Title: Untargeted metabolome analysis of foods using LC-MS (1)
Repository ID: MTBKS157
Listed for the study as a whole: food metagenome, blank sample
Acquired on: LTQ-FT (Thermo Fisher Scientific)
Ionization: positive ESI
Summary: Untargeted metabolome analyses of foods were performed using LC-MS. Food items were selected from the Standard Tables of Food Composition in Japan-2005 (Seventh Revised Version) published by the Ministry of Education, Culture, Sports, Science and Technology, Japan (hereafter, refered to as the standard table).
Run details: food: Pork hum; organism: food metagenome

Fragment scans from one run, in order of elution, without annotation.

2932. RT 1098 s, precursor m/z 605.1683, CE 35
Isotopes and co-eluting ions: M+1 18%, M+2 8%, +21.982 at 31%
peaks = [
    (183.1480, 17),
    (243.2263, 17),
    (260.9715, 67),
    (344.0176, 100),
    (345.0228, 83),
    (443.7751, 55),
    (480.1407, 66),
    (506.6921, 94),
    (525.2812, 17),
    (586.4481, 70)
]

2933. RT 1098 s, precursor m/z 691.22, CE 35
peaks = [
    (347.0958, 4),
    (367.3100, 20),
    (509.2735, 30),
    (510.2299, 5),
    (529.2827, 100),
    (530.3145, 14)
]

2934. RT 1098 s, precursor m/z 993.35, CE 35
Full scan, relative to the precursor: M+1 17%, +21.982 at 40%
peaks = [
    (612.0157, 100),
    (648.9943, 93)
]

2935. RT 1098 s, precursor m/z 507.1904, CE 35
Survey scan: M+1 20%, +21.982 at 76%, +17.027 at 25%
peaks = [
    (183.1498, 19),
    (325.0411, 33),
    (344.8831, 39),
    (345.9989, 89),
    (347.3378, 39),
    (368.2092, 100),
    (472.2710, 73)
]

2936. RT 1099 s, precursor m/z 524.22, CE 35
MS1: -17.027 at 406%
peaks = [
    (281.6889, 41),
    (362.2102, 11),
    (413.3483, 6),
    (506.7694, 100),
    (507.4036, 7)
]

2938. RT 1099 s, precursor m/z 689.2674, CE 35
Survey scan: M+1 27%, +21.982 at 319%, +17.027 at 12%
peaks = [
    (341.1311, 8),
    (344.7513, 20),
    (347.3481, 13),
    (365.3599, 16),
    (367.8345, 17),
    (407.2412, 11),
    (507.0779, 6),
    (509.2087, 45),
    (510.5368, 27),
    (516.0792, 11),
    (527.1967, 100),
    (528.4827, 20),
    (540.9316, 11),
    (567.2119, 6),
    (569.7062, 8),
    (629.2661, 14),
    (631.3058, 6),
    (671.3544, 14)
]

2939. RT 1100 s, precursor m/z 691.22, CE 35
peaks = [
    (347.1429, 14),
    (348.1549, 3),
    (365.3166, 3),
    (367.2785, 21),
    (509.3292, 47),
    (510.4449, 6),
    (527.4753, 4),
    (529.2382, 100),
    (530.2087, 16)
]

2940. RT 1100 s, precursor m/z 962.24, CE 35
peaks = [
    (361.5545, 86),
    (815.4741, 100)
]

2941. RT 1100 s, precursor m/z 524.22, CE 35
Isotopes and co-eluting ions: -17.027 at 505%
peaks = [
    (168.1032, 7),
    (230.4406, 6),
    (343.9465, 10),
    (506.7744, 100)
]

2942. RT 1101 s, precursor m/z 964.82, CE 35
peaks = [
    (309.0110, 48),
    (547.6416, 33),
    (620.0272, 35),
    (664.8492, 40),
    (702.4609, 17),
    (787.2176, 24),
    (848.7227, 65),
    (927.8795, 100)
]

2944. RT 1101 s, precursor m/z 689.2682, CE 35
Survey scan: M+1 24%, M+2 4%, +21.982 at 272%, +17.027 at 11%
peaks = [
    (233.0043, 31),
    (502.1662, 48),
    (509.1711, 100),
    (527.3710, 96),
    (630.4167, 52)
]

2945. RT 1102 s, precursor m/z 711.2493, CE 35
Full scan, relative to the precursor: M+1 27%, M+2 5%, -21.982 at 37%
peaks = [
    (367.1635, 41),
    (368.2375, 100),
    (579.3636, 16),
    (693.7349, 10),
    (694.6502, 13)
]

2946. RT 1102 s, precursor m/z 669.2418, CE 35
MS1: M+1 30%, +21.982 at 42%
peaks = [
    (400.2513, 45),
    (487.3467, 10),
    (507.2607, 37),
    (518.1263, 22),
    (571.4041, 83),
    (578.9280, 100),
    (651.1807, 45)
]

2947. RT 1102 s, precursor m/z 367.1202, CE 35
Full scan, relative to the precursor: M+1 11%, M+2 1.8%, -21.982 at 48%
peaks = [
    (204.9890, 100),
    (206.0743, 58),
    (325.3720, 3),
    (348.2297, 3),
    (350.1286, 4)
]

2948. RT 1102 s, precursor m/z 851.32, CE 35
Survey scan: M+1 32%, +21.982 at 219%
peaks = [
    (671.2354, 100)
]

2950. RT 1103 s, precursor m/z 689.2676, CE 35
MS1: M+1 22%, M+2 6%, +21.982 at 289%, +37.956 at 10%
peaks = [
    (344.9761, 15),
    (347.1884, 15),
    (347.8866, 3),
    (365.2743, 20),
    (507.4509, 9),
    (509.1835, 36),
    (511.0058, 6),
    (527.2635, 100),
    (528.4077, 9),
    (543.3762, 6),
    (591.3679, 4),
    (599.3454, 4),
    (629.3314, 43),
    (630.4529, 4),
    (653.2200, 5),
    (671.2188, 11),
    (675.0152, 18)
]

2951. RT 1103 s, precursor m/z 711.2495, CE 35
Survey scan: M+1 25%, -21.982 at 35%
peaks = [
    (367.2427, 100),
    (368.1922, 43),
    (530.2368, 4)
]

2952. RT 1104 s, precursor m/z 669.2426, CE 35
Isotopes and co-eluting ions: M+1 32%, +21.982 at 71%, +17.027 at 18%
peaks = [
    (280.9254, 7),
    (344.9418, 38),
    (373.2094, 21),
    (420.1085, 34),
    (429.5214, 7),
    (453.0990, 24),
    (506.8764, 62),
    (518.1602, 33),
    (529.2552, 83),
    (551.1788, 52),
    (571.2440, 100),
    (579.1871, 43),
    (610.4768, 5),
    (632.7045, 7)
]

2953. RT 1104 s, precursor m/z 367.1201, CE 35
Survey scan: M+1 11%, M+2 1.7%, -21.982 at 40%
peaks = [
    (205.0404, 100),
    (206.0559, 78),
    (308.1703, 3),
    (321.8037, 7),
    (350.1717, 6)
]

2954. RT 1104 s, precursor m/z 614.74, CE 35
peaks = [
    (271.2654, 44),
    (309.7913, 43),
    (345.1072, 57),
    (459.1007, 68),
    (467.1226, 76),
    (485.4693, 36),
    (516.3133, 100),
    (530.3843, 63),
    (577.9230, 31)
]

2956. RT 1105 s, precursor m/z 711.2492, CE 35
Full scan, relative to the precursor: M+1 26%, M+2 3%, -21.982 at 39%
peaks = [
    (350.2072, 9),
    (367.2460, 43),
    (368.2609, 100),
    (456.9249, 3),
    (536.4086, 5),
    (543.2748, 6),
    (549.0882, 3),
    (562.5325, 5),
    (694.5107, 3),
    (695.1988, 6)
]

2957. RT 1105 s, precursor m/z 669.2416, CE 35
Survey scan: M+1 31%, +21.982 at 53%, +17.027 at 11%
peaks = [
    (323.8023, 24),
    (337.2745, 36),
    (344.9158, 38),
    (406.9501, 45),
    (486.3942, 82),
    (506.7316, 24),
    (551.2525, 26),
    (553.9606, 60),
    (591.7877, 59),
    (631.2623, 41),
    (651.0245, 100)
]

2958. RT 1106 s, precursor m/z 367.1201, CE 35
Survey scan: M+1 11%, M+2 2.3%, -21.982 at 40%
peaks = [
    (185.1273, 4),
    (205.1090, 100),
    (206.1137, 39),
    (207.2161, 11),
    (235.1861, 4),
    (321.7952, 4),
    (341.3188, 4),
    (350.3978, 4)
]

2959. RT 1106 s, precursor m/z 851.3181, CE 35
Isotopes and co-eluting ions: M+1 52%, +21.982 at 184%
peaks = [
    (338.2885, 19),
    (368.1424, 35),
    (661.5208, 20),
    (671.2444, 41),
    (689.3054, 100),
    (704.2891, 50),
    (792.3609, 35),
    (818.5123, 31)
]

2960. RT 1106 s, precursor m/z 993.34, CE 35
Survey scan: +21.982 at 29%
peaks = [
    (422.1975, 95),
    (770.4785, 18),
    (948.2009, 100)
]

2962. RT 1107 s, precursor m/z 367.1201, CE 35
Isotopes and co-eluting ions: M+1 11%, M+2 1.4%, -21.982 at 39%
peaks = [
    (205.0587, 100)
]

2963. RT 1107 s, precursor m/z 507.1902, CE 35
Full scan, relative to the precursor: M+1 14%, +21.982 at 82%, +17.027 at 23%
peaks = [
    (182.9852, 79),
    (283.8367, 6),
    (325.0336, 5),
    (344.9836, 79),
    (346.0982, 3),
    (367.2079, 100),
    (389.1262, 5),
    (447.4992, 21),
    (449.1580, 11),
    (465.9706, 3),
    (481.4192, 9),
    (489.5732, 6)
]

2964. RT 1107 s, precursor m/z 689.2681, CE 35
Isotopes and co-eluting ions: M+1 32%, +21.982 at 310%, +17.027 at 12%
peaks = [
    (347.1885, 7),
    (367.1932, 40),
    (509.1973, 45),
    (527.1246, 6),
    (529.2925, 100),
    (630.4144, 5)
]

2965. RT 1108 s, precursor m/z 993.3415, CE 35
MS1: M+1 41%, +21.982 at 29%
peaks = [
    (321.1512, 100),
    (649.0712, 34)
]

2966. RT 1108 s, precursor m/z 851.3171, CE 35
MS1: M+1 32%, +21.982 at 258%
peaks = [
    (509.2592, 4),
    (671.3629, 26),
    (678.2454, 5),
    (689.2880, 100),
    (703.8680, 14),
    (833.4698, 8),
    (834.6212, 10)
]
